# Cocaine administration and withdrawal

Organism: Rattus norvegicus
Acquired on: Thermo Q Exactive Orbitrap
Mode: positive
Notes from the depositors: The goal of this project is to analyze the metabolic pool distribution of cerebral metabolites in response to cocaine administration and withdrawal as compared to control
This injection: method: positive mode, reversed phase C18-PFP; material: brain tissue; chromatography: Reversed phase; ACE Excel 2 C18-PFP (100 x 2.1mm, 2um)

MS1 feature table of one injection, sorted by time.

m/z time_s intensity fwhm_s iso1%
961.2 252 4.1e4 4 70
970.0 252 3.0e4 7 -
286.3 253 8.1e4 3 -
950.2 253 5.4e4 4 -
871.8 253 5.3e4 5 -
790.0 253 4.8e4 4 -
330.1 253 4.4e4 3 -
886.6 253 3.9e4 6 49
824.7 253 3.7e4 4 -
285.3 253 3.6e4 3 -
879.8 253 3.6e4 3 -
796.5 253 3.4e4 5 -
800.5 253 3.3e4 3 -
881.4 253 3.2e4 2 -
918.3 253 3.1e4 2 -
931.9 253 1.3e5 3 -
938.5 253 1.1e5 4 -
937.5 253 8.7e4 3 -
294.4 253 6.6e4 2 -
954.7 253 5.9e4 4 -
945.2 253 5.6e4 3 -
391.1 253 4.4e4 3 -
903.8 253 4.2e4 4 -
992.8 253 3.9e4 3 -
902.8 253 3.7e4 2 -
909.4 253 3.6e4 3 -
723.2 253 3.5e4 2 60
930.7 253 3.4e4 5 -
390.0 253 3.3e4 6 -
303.2 253 3.2e4 3 -
731.6 254 9.9e4 3 34
489.5 254 5.0e4 1 -
725.1 254 4.8e4 2 -
495.5 254 4.7e4 2 -
953.0 254 4.5e4 2 -
476.8 254 4.2e4 2 -
882.5 254 4.1e4 8 -
482.4 254 4.0e4 3 26
999.4 254 1.3e5 2 -
927.1 254 5.7e4 3 -
947.7 254 4.9e4 5 -
917.7 255 4.8e4 4 -
491.2 255 7.4e4 4 23
502.7 255 6.5e4 2 -
509.9 255 5.3e4 2 -
497.2 255 5.3e4 2 37
753.5 255 4.8e4 2 -
503.5 256 4.9e4 2 -
510.3 256 3.7e4 4 -
916.8 256 1.2e5 2 -
914.3 256 5.1e4 3 32
511.6 256 5.4e4 2 -
518.5 256 5.3e4 2 32
517.2 256 5.1e4 3 -
506.0 256 4.4e4 3 -
512.3 256 3.3e4 2 -
985.8 257 1.3e5 2 94
967.9 257 8.7e4 2 -
775.6 257 6.0e4 2 -
117.2 257 4.9e4 13 -
976.8 257 1.2e5 3 -
992.2 257 1.1e5 2 -
307.2 257 9.7e4 2 23
995.6 257 8.8e4 3 76
992.9 257 8.6e4 3 93
976.2 257 8.4e4 3 -
178.0 257 7.6e4 3 -
991.1 257 5.3e4 3 -
95.3 257 4.8e4 7 -
329.5 257 4.5e4 2 -
520.7 257 3.3e4 2 -
984.1 258 9.3e4 4 -
532.2 258 8.3e4 2 25
533.0 258 7.6e4 2 -
797.5 258 6.1e4 2 -
526.4 258 5.5e4 2 -
124.2 258 3.7e4 6 -
539.3 258 5.4e4 3 43
535.4 258 3.1e4 4 -
546.7 259 7.5e4 2 -
541.1 259 6.7e4 2 32
554.1 259 6.4e4 2 -
547.5 259 5.4e4 2 -
819.6 260 3.4e4 2 -
555.9 260 6.6e4 4 16
380.4 260 5.2e4 2 27
561.5 260 6.5e4 2 -
568.9 260 4.7e4 3 -
946.6 260 3.9e4 2 -
969.1 260 3.0e4 2 -
944.0 261 1.1e5 2 -
938.4 261 9.9e4 2 -
932.5 261 7.9e4 3 66
959.6 261 7.0e4 2 -
957.7 261 6.3e4 2 -
954.6 261 5.0e4 2 -
845.3 261 3.8e4 3 -
889.7 261 3.7e4 3 -
856.5 261 3.2e4 2 87
954.0 261 6.5e4 2 -
